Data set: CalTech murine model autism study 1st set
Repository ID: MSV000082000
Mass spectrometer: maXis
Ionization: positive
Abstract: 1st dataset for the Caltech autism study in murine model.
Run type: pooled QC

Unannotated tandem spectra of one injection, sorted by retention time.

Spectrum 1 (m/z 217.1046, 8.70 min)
    133.932	7
    133.977	6
    135.924	9
    137.964	10
    140.009	6
    148.113	9
    150.972	9
    151.936	5
    155.093	10
    155.981	7
    167.024	9
    176.021	7
    181.122	8
    192.971	10
    193.975	10
    198.920	11
    201.122	6
    217.104	100

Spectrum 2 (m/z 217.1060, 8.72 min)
    101.094	13
    110.917	8
    133.928	21
    134.071	12
    158.937	12
    174.941	12
    174.996	11
    175.918	17
    175.943	17
    177.005	10
    191.972	14
    192.906	9
    215.106	11
    217.103	100

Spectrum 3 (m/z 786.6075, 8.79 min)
    184.074	100
    185.075	6
    599.500	4
    603.534	24
    604.545	8
    605.548	8
    784.582	19
    786.600	28

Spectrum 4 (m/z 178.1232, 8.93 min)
    118.913	7
    119.049	13
    131.004	6
    135.928	5
    153.943	4
    154.969	7
    159.013	5
    159.978	16
    161.965	6
    178.125	100

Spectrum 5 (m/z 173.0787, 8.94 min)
    82.017	7
    87.097	14
    90.978	5
    131.926	7
    148.975	10
    151.967	10
    155.973	11
    165.006	9
    167.955	14
    173.080	100

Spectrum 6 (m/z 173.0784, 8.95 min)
    90.951	7
    128.129	13
    130.058	20
    131.028	17
    131.933	11
    147.031	5
    149.958	10
    151.938	8
    155.142	14
    158.042	12
    164.014	6
    173.076	100

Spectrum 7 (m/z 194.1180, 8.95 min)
    120.940	7
    133.090	11
    135.044	12
    135.078	6
    137.993	8
    159.024	8
    170.965	15
    194.120	100

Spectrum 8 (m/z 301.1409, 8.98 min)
    118.962	8
    125.103	5
    131.036	6
    162.904	6
    165.009	6
    188.925	11
    192.077	8
    209.022	10
    211.925	6
    220.967	8
    222.962	7
    233.961	9
    235.891	8
    271.084	9
    275.289	7
    277.961	9
    299.122	7
    301.143	100

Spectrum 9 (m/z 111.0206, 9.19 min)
    78.000	30
    82.996	12
    83.999	10
    87.003	92
    87.053	21
    88.004	100
    92.949	15
    96.010	75
    97.010	88
    98.002	10
    99.013	76
    99.994	9
    100.010	37
    101.012	23
    106.015	25
    107.013	14
    108.057	6
    109.016	21

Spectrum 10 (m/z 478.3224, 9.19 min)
    310.310	12
    341.304	98
    342.311	7
    421.269	5
    434.256	9
    464.311	21
    478.322	100

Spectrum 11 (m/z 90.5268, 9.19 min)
    78.998	15
    79.017	15
    80.000	15
    87.005	100
    88.004	41
    88.022	24
    89.001	15

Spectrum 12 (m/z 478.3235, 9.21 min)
    216.066	4
    285.143	3
    310.313	18
    341.306	88
    342.307	3
    390.200	5
    405.219	3
    421.273	5
    434.260	18
    435.263	3
    449.280	7
    464.312	16
    478.322	100

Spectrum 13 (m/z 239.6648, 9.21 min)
    85.100	32
    95.084	26
    98.976	29
    147.101	30
    157.981	31
    165.097	34
    176.031	41
    177.010	27
    197.026	29
    199.876	30
    210.910	47
    215.970	26
    218.134	100
    220.085	35
    233.939	40
    234.921	26
    235.122	30
    238.105	28

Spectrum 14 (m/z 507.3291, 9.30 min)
    136.930	6
    177.960	7
    284.041	6
    313.268	7
    338.969	7
    367.190	6
    386.763	6
    421.325	8
    441.714	6
    446.889	7
    462.175	8
    463.817	8
    468.726	6
    471.735	6
    488.762	6
    501.054	7
    505.369	7
    507.325	100

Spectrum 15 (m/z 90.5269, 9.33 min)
    78.000	15
    87.006	100
    87.108	12
    88.004	15
    88.022	12

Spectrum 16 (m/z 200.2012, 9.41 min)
    83.082	5
    98.976	2
    107.951	3
    118.968	5
    126.969	3
    141.994	2
    152.969	3
    157.975	5
    158.959	3
    159.948	5
    159.968	3
    175.985	10
    177.025	4
    177.985	5
    178.022	3
    180.931	3
    186.021	4
    200.203	100

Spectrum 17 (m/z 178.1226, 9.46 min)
    91.052	11
    118.950	3
    119.048	18
    135.928	10
    153.987	7
    155.977	5
    160.948	5
    162.095	5
    162.998	13
    164.936	6
    178.124	100

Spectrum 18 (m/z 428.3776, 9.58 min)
    85.030	14
    133.086	2
    144.102	2
    165.092	3
    166.062	1
    166.094	2
    237.118	2
    238.087	2
    311.184	4
    329.201	1
    348.223	2
    369.300	3
    385.201	2
    386.189	3
    393.305	2
    406.297	2
    426.316	2
    428.376	100

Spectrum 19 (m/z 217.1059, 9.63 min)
    132.962	6
    133.929	13
    135.928	14
    151.940	5
    151.977	8
    156.890	5
    174.995	7
    192.974	5
    193.006	6
    194.970	3
    194.992	5
    197.096	5
    212.994	5
    217.106	100

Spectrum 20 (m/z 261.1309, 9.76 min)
    89.902	5
    139.893	14
    174.897	9
    194.953	8
    194.988	11
    213.166	11
    214.167	6
    219.103	8
    220.909	5
    221.097	7
    243.858	9
    261.128	100

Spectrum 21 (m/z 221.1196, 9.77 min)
    79.055	19
    81.070	13
    86.976	9
    91.055	8
    98.974	9
    102.088	11
    121.105	9
    132.092	8
    133.101	9
    147.082	9
    149.010	10
    162.133	8
    163.035	11
    175.101	14
    176.102	13
    178.120	8
    193.110	12
    221.121	100

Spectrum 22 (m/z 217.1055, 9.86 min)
    80.946	7
    90.978	7
    115.964	12
    126.000	8
    126.030	7
    133.103	9
    133.931	21
    135.003	7
    137.095	9
    147.118	8
    151.942	7
    157.094	7
    164.983	17
    165.110	11
    176.958	11
    181.046	14
    213.083	7
    217.105	100

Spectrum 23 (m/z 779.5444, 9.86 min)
    184.074	56
    264.267	4
    385.278	4
    401.267	100
    402.273	25
    403.195	4
    403.264	4
    599.499	6
    776.572	4
    777.382	5

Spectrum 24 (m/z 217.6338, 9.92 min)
    80.951	22
    97.067	22
    98.973	18
    109.104	17
    121.096	20
    130.997	27
    135.928	14
    148.006	21
    149.010	21
    149.082	16
    179.054	16
    180.100	18
    191.171	15
    192.128	15
    197.121	100
    197.161	18
    206.124	63
    216.088	29

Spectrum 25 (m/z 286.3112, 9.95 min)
    90.980	11
    111.118	8
    135.012	17
    157.087	8
    174.984	13
    200.927	8
    210.849	8
    228.995	9
    237.139	14
    242.245	8
    247.171	13
    261.907	14
    263.885	9
    270.934	10
    283.016	10
    283.217	8
    284.332	32
    286.314	100

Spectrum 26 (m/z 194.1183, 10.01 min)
    109.926	6
    132.967	10
    134.072	6
    135.045	25
    136.048	7
    140.000	9
    146.885	7
    152.980	8
    169.946	8
    170.982	6
    194.119	100

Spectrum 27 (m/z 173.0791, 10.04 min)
    84.045	13
    130.060	12
    131.928	9
    131.944	9
    145.129	7
    148.942	7
    150.014	10
    150.076	12
    173.078	100

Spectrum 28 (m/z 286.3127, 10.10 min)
    85.103	13
    90.969	9
    99.118	11
    157.876	13
    186.936	10
    200.094	17
    203.025	8
    233.902	29
    243.892	9
    244.908	13
    245.912	10
    246.159	13
    261.894	11
    263.897	16
    264.887	10
    279.077	19
    284.331	34
    286.311	100

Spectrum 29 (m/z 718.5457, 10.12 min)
    124.998	4
    184.074	100
    185.075	7
    265.253	6
    313.276	5
    358.099	4
    408.046	5
    461.201	4
    461.302	4
    533.404	4
    550.166	4
    576.094	5
    577.004	7
    577.357	7
    577.518	67
    578.519	23
    579.521	10
    580.523	6

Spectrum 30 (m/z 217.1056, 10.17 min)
    80.950	7
    133.934	11
    135.925	5
    169.033	6
    173.103	10
    176.949	2
    187.075	5
    194.966	6
    215.186	10
    217.107	100
